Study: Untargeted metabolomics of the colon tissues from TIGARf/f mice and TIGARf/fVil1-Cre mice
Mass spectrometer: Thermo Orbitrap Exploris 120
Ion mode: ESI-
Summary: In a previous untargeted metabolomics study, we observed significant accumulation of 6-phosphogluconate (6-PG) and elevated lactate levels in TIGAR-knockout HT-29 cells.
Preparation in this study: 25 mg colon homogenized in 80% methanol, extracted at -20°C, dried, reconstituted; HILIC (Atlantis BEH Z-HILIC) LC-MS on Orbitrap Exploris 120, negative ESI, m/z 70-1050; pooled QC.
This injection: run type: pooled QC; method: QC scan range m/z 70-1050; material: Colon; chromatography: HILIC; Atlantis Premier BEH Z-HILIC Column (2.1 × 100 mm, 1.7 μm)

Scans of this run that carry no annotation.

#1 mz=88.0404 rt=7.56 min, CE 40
88.0405 / 100
57.5657 / 4
53.2174 / 4

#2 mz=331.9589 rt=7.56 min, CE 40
203.0871 / 100
202.0788 / 94
201.0713 / 38
61.9884 / 35
202.9778 / 5

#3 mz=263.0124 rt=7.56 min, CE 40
203.0874 / 100
202.0788 / 90
201.0714 / 45
59.0139 / 25
141.0181 / 6
132.1742 / 4

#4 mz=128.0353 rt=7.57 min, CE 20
128.0354 / 100
51.0768 / 3
112.0311 / 3

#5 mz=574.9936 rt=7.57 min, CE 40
203.0871 / 100
202.0788 / 93
201.0716 / 43
246.9811 / 32
59.0140 / 31
328.9846 / 28
141.0169 / 27

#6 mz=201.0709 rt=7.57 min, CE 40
59.0139 / 100
201.0712 / 44
157.0357 / 4

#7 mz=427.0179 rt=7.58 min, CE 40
203.0872 / 100
202.0788 / 95
201.0713 / 48
141.0172 / 27
59.0139 / 25
246.9827 / 6
138.9873 / 4

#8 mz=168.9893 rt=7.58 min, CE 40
66.5724 / 100
59.2358 / 100
110.1411 / 98
53.0271 / 96

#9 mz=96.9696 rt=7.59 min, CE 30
78.9592 / 100
96.9694 / 50

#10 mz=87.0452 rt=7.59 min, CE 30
87.0451 / 100
53.2085 / 33

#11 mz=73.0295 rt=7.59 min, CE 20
71.3280 / 100
58.6426 / 92

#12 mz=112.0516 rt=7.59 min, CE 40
109.9492 / 100

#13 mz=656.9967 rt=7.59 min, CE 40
202.0788 / 100
203.0873 / 100
201.0716 / 50
246.9806 / 26
328.9846 / 21
141.0171 / 18
59.0139 / 15
410.9898 / 14
606.9645 / 4

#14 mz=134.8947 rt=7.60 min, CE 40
134.8948 / 100
66.0098 / 61
93.0208 / 30
108.0317 / 30
92.0256 / 14
108.0394 / 4
62.0731 / 4
131.0276 / 3

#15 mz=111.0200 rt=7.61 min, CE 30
111.0203 / 100
52.9747 / 10

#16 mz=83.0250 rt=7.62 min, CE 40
83.0252 / 100
68.0018 / 7
59.5270 / 1
63.7552 / 1
77.5751 / 1

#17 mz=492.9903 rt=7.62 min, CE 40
202.0788 / 100
203.0872 / 94
201.0723 / 45
246.9813 / 20
59.0138 / 19
328.9847 / 18
141.0169 / 14

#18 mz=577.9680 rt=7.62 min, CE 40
203.0873 / 100
202.0788 / 93
201.0715 / 47
61.9885 / 24
331.9590 / 14
143.9925 / 6
249.9541 / 5

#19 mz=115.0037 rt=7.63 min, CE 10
71.0141 / 100

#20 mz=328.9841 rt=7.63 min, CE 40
203.0873 / 100
202.0788 / 93
201.0717 / 44
59.0140 / 31
141.0176 / 16
246.9822 / 14

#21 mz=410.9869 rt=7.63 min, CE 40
203.0869 / 100
202.0788 / 95
59.0139 / 77
246.9816 / 71
141.0171 / 49
201.0714 / 41
328.9831 / 13
175.0068 / 5
157.8219 / 5
118.0445 / 4
100.9876 / 4

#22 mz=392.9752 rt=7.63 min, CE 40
203.0870 / 100
202.0788 / 84
201.0708 / 42
392.9769 / 14
61.9885 / 12
146.9660 / 8
52.0791 / 5
235.2285 / 4

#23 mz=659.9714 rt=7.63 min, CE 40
202.0788 / 100
203.0869 / 100
201.0713 / 51
61.9884 / 36
331.9600 / 19
249.9576 / 6
143.9918 / 6
63.0461 / 5
457.5244 / 5
434.4979 / 5
84.0640 / 4

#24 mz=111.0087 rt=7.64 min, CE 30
111.0103 / 100
60.9743 / 61

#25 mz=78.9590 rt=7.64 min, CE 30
79.0176 / 100
78.9189 / 59
78.9593 / 42

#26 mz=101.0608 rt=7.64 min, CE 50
61.9886 / 100
64.8534 / 46
73.8350 / 41
91.2336 / 40
67.7286 / 39
62.1955 / 37
65.4850 / 35
51.4589 / 35
50.2225 / 35
59.7116 / 31

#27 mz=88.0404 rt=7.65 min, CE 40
88.0405 / 100
80.9822 / 4

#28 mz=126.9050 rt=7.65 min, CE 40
126.9052 / 100
61.9883 / 3
54.9140 / 2

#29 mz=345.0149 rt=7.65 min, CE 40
203.0874 / 100
202.0788 / 95
59.0139 / 55
141.0170 / 48
201.0714 / 39
99.0065 / 5
130.0624 / 5
281.7744 / 4

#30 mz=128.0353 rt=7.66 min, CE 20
128.0353 / 100
125.1875 / 3
60.4573 / 2
92.9477 / 2
